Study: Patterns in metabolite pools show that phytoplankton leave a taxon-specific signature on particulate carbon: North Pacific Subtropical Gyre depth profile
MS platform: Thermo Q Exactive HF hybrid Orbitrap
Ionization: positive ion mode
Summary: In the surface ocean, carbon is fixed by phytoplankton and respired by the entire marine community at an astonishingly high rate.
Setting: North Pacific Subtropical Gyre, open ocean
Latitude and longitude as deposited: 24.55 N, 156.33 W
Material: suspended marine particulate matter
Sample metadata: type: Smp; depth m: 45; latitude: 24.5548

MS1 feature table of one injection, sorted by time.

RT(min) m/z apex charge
15.19 111.021 8.6e4 -
15.46 216.095 4.4e4 -
15.52 216.096 4.0e4 -
16.20 184.030 4.0e4 -
16.70 182.033 9.6e4 -
16.84 247.167 5.3e4 -
16.88 102.128 5.0e4 -
17.28 123.092 6.3e4 -
17.49 225.196 8.1e4 1
17.56 104.107 1.2e5 1
17.56 144.102 4.0e4 -
17.67 111.021 1.4e5 -
17.67 115.059 4.6e4 -
17.69 139.988 5.2e4 -
17.70 131.035 4.0e4 -
17.73 109.023 8.2e4 -
17.76 205.017 1.4e5 -
17.76 94.546 7.8e4 -
17.76 94.547 5.1e4 -
17.77 131.534 2.6e5 -
17.81 115.558 5.2e4 -
17.84 200.147 2.1e5 -
17.84 445.241 4.9e4 -
17.84 425.288 4.1e4 -
17.84 503.283 4.0e4 -
17.85 114.559 3.2e5 -
17.86 132.531 1.1e5 -
17.86 249.111 6.1e4 -
17.86 112.018 5.4e4 -
17.87 181.015 6.3e4 -
17.88 329.157 4.2e4 -
17.89 182.985 7.9e4 -
17.92 162.043 2.4e5 1
17.93 387.199 6.6e4 -
17.93 210.088 4.3e4 -
17.93 226.035 4.1e4 -
17.94 144.982 4.1e5 -
17.95 94.066 2.2e5 -
17.95 146.980 1.8e5 -
17.95 309.131 4.7e4 -
17.97 125.082 5.8e5 -
17.97 106.053 6.0e4 -
17.98 125.095 2.2e5 -
17.98 173.082 4.1e4 -
17.99 180.090 1.7e5 -
17.99 125.082 6.5e5 -
17.99 139.087 4.9e4 -
17.99 427.379 4.7e4 -
17.99 188.093 4.3e4 -
18.00 151.098 3.4e5 -
18.00 165.114 2.0e5 -
18.00 100.076 1.9e5 -
18.00 190.109 1.1e5 -
18.00 176.093 9.1e4 -
